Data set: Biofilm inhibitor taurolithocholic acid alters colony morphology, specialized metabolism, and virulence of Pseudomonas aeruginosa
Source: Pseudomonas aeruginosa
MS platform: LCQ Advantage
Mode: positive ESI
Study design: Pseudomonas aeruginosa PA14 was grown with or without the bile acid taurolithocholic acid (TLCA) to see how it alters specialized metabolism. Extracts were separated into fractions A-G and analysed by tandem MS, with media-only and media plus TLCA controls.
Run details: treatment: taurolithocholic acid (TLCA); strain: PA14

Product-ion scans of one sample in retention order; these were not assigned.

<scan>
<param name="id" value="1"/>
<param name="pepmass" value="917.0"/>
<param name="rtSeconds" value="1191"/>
<mz>398.6 412.8 526.9 539.8 541.0 541.9 543.2 544.3 555.3 558.0 558.6 590.5 632.1 736.6 769.6 771.1 814.9 917.2</mz>
<height>7 11 44 9 11 7 20 41 6 23 44 6 4 11 16 100 4 11</height>
</scan>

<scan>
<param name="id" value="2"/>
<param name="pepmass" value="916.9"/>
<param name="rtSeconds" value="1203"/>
<mz>398.7 412.6 415.7 452.7 483.0 526.9 538.2 541.3 542.4 543.3 544.2 556.9 558.4 559.1 577.8 771.2 860.5 885.5 915.3 917.1</mz>
<height>11 6 5 4 5 42 8 5 13 7 72 5 55 6 7 100 4 6 4 11</height>
</scan>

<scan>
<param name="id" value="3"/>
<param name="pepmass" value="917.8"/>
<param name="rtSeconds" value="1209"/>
<mz>338.8 398.6 400.0 412.7 527.0 527.9 537.4 542.3 543.6 544.5 557.6 558.4 559.6 747.2 770.6 771.2 772.2 820.3 886.1 900.6</mz>
<height>8 10 6 10 62 8 5 8 46 38 14 100 15 4 10 87 46 5 6 4</height>
</scan>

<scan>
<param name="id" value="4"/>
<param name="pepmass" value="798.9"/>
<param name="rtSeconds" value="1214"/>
<mz>327.7 469.1 473.3 560.9 568.1 586.9 604.8 628.7 686.2 687.2 696.2 752.9 754.1 761.1 782.2 799.0</mz>
<height>47 59 65 18 81 82 32 68 100 48 65 57 14 37 100 77</height>
</scan>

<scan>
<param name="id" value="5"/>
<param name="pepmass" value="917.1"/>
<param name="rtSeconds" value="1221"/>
<mz>298.1 397.6 398.5 412.8 449.5 527.0 538.6 542.5 544.5 556.6 557.4 558.4 721.1 771.1 797.8 832.3 881.0 895.7 917.1</mz>
<height>5 4 5 7 6 34 5 16 67 7 5 48 10 100 8 7 4 4 27</height>
</scan>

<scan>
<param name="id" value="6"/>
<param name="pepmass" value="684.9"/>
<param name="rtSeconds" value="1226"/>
<mz>354.7 358.4 359.5 372.4 428.7 429.8 460.5</mz>
<height>11 23 6 5 100 24 5</height>
</scan>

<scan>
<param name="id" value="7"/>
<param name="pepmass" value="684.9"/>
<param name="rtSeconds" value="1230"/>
<mz>354.8 357.5 358.4 359.5 372.6 428.7 429.8 444.6 460.4</mz>
<height>15 4 30 7 6 100 20 4 10</height>
</scan>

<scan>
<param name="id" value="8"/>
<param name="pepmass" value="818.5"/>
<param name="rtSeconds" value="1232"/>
<mz>342.8 388.6 427.8 450.1 500.2 516.2 528.2 550.1 565.0 572.0 578.0 621.2 623.4 629.5 631.5 662.6 672.0 673.6 689.0 702.9 746.4 772.4 782.1 786.7 799.8 807.3 818.1</mz>
<height>10 14 4 27 5 26 15 16 8 9 29 21 100 20 14 14 30 18 8 21 11 12 4 11 43 8 29</height>
</scan>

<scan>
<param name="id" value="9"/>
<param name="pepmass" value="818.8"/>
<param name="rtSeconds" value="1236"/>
<mz>238.2 367.6 396.3 416.1 427.7 540.6 549.3 553.9 557.0 565.0 578.2 586.4 623.0 623.7 639.0 652.0 671.9 697.6 699.2 703.1 704.0 732.9 745.7 754.8 785.7 795.3 818.4</mz>
<height>12 17 9 23 9 5 12 8 19 5 22 8 100 40 10 18 5 6 11 13 13 7 24 25 6 19 27</height>
</scan>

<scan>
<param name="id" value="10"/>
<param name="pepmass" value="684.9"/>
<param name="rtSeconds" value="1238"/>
<mz>298.5 354.7 358.4 359.5 372.6 428.7 429.8 444.8 460.4</mz>
<height>4 9 17 8 6 100 25 5 7</height>
</scan>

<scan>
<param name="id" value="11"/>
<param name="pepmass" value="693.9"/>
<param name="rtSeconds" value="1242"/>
<mz>448.9 472.0 512.3 548.1 592.9 657.4 693.9</mz>
<height>80 18 35 33 19 61 100</height>
</scan>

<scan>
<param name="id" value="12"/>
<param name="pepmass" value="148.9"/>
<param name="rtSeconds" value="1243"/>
<mz>116.5 120.6 129.9 134.4 148.8</mz>
<height>100 9 4 26 30</height>
</scan>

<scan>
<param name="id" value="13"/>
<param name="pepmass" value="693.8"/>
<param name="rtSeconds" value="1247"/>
<mz>302.8 478.4 548.8 554.2 620.5 646.1 662.3 694.2</mz>
<height>47 100 17 28 87 47 28 80</height>
</scan>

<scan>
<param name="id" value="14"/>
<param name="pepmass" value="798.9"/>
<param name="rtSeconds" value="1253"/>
<mz>349.6 372.9 569.0 575.5 618.7 643.0 653.0 657.2 660.4 665.2 684.2 700.2 711.4 725.5 735.2 758.5 767.3 783.3 798.7</mz>
<height>6 10 7 3 41 10 77 13 9 9 32 15 20 22 17 6 24 23 100</height>
</scan>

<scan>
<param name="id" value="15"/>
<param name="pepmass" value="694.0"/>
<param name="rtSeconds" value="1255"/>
<mz>300.7 480.8 511.0 639.3 675.3 694.0</mz>
<height>17 29 25 82 13 100</height>
</scan>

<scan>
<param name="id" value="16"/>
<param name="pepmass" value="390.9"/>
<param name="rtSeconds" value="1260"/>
<mz>112.5 148.9 166.7 260.4 278.0 278.7</mz>
<height>4 100 45 18 7 66</height>
</scan>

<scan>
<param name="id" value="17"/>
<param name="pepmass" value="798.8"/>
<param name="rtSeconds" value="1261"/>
<mz>408.0 410.5 461.9 480.5 603.9 623.1 653.1 669.4 670.1 671.7 680.6 683.8 724.8 738.9 752.9 755.1 755.8 761.1 767.0 779.3 796.2 799.2</mz>
<height>12 26 30 19 26 6 80 33 6 13 45 11 62 37 59 6 39 14 12 12 18 100</height>
</scan>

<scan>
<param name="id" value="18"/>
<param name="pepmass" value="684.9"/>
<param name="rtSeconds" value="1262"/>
<mz>354.8 355.8 358.4 359.4 372.6 428.7 429.8 460.3 683.2</mz>
<height>15 4 36 9 7 100 49 14 5</height>
</scan>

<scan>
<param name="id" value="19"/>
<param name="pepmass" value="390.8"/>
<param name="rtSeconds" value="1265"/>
<mz>112.5 148.9 162.9 166.1 166.7 260.4 278.6</mz>
<height>4 100 4 4 52 19 86</height>
</scan>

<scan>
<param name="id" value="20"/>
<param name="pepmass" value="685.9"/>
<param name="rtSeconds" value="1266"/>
<mz>298.6 354.8 355.7 357.8 358.6 359.6 360.4 372.1 428.8 429.8 430.8 460.5 461.5</mz>
<height>5 9 9 6 17 10 7 8 65 100 34 5 6</height>
</scan>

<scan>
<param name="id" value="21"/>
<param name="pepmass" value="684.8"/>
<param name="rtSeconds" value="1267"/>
<mz>354.8 357.8 358.5 359.5 372.5 428.7 429.8 460.4</mz>
<height>13 4 24 5 7 100 18 8</height>
</scan>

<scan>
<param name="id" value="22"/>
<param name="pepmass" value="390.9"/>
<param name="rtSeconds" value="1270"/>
<mz>112.5 148.9 162.9 166.6 180.6 260.3 278.7</mz>
<height>5 100 5 59 4 13 66</height>
</scan>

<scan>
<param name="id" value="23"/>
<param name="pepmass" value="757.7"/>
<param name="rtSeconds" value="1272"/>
<mz>266.8 268.3 280.7 284.6 294.7 297.8 298.4 312.4 344.6 354.8 358.3 371.8 414.8 421.6 428.7 502.7 520.0 610.7 645.2 661.5 664.8 672.9 704.3 740.5</mz>
<height>18 13 8 4 4 5 85 32 6 9 52 10 15 5 45 100 14 5 11 11 11 4 4 5</height>
</scan>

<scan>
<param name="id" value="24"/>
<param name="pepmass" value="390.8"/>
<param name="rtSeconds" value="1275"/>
<mz>148.9 166.6 180.8 260.4 278.6</mz>
<height>100 42 4 19 84</height>
</scan>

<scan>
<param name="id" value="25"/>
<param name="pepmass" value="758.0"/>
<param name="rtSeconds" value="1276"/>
<mz>238.3 264.7 266.7 268.5 280.9 282.5 297.3 298.4 344.3 354.7 358.3 372.5 414.6 428.7 446.2 496.8 502.6 643.2 710.7 713.9 748.2</mz>
<height>5 5 31 5 9 4 15 100 4 9 13 6 18 19 5 4 47 5 4 6 11</height>
</scan>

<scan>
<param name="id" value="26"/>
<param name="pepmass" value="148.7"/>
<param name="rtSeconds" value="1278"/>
<mz>116.5 134.4 148.8</mz>
<height>100 35 27</height>
</scan>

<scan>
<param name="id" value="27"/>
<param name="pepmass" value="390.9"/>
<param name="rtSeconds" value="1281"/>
<mz>148.8 166.6 260.3 278.6</mz>
<height>100 54 19 76</height>
</scan>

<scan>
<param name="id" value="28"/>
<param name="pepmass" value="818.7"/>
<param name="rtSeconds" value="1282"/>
<mz>458.6 532.8 621.8 638.5 640.2 649.6 674.2 692.6 695.9 705.3 719.2 727.8 731.6 735.9 754.4 755.1 783.2 792.6 800.1 801.1 802.4 803.2</mz>
<height>34 47 15 65 73 64 48 18 24 12 32 100 16 32 46 55 12 36 11 35 14 32</height>
</scan>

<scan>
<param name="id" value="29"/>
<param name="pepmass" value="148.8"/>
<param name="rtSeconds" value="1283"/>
<mz>116.5 130.7 134.6 148.8</mz>
<height>100 5 10 38</height>
</scan>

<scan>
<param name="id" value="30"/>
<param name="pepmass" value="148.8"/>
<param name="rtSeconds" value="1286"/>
<mz>116.5 129.7 134.4 148.7</mz>
<height>100 5 20 31</height>
</scan>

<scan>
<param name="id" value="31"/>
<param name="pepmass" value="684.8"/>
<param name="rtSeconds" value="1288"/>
<mz>238.5 354.8 358.4 359.5 372.4 428.7 429.7 444.7 460.5</mz>
<height>4 9 25 4 8 100 28 4 8</height>
</scan>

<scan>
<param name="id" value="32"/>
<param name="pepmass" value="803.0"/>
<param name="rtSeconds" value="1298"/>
<mz>288.1 378.9 412.6 434.6 566.2 625.8 656.0 656.8 661.9 672.2 688.6 703.1 712.3 722.0 739.2 756.5 773.5 784.9 803.2</mz>
<height>13 10 9 19 31 9 38 20 13 32 11 18 23 9 4 24 21 100 19</height>
</scan>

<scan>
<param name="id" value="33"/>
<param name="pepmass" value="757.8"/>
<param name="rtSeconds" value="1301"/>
<mz>237.9 264.9 266.9 280.8 281.7 284.5 294.7 296.3 297.1 297.9 298.5 312.5 344.6 357.5 358.4 368.4 414.8 428.1 428.8 502.7 506.0 518.7 542.6 579.8 587.5 677.1 684.2 721.2 742.8</mz>
<height>4 7 10 6 6 6 8 9 18 14 100 29 17 5 32 4 40 6 27 88 17 19 17 5 6 5 10 7 10</height>
</scan>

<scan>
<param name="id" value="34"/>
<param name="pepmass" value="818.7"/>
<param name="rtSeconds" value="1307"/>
<mz>225.1 388.7 396.2 505.6 578.2 644.2 670.3 681.8 685.9 690.8 703.2 712.0 722.8 738.6 750.1 772.3 773.3 786.0 788.8 790.1 801.0 818.6</mz>
<height>24 20 4 31 7 50 17 10 12 8 12 4 14 48 5 7 30 6 22 18 34 100</height>
</scan>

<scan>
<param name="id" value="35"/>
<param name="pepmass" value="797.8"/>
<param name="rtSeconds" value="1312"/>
<mz>640.7 698.0 699.2 769.9 797.5</mz>
<height>15 9 10 11 100</height>
</scan>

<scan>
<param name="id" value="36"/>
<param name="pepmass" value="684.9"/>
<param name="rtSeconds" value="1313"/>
<mz>354.8 358.5 372.5 428.7 429.7 444.7 460.3</mz>
<height>15 23 5 100 28 6 11</height>
</scan>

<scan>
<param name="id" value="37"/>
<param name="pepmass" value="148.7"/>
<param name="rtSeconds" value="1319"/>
<mz>116.5 134.4 148.6</mz>
<height>100 45 30</height>
</scan>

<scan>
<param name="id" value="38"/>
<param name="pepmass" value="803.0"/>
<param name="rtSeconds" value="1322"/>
<mz>412.2 512.3 578.4 619.9 672.9 690.7 729.7 739.0 741.8 786.8 803.1</mz>
<height>19 22 22 22 48 5 22 92 93 36 100</height>
</scan>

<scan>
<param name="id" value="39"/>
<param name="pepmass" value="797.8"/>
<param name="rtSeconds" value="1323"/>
<mz>594.3 595.8 651.1 666.7 693.2 776.1 783.0 798.1</mz>
<height>17 7 19 17 20 10 5 100</height>
</scan>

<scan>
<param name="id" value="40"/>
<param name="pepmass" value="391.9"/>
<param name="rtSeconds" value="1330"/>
<mz>112.4 148.9 163.0 166.6 259.7 260.4 278.6 279.7</mz>
<height>5 82 4 33 5 39 100 4</height>
</scan>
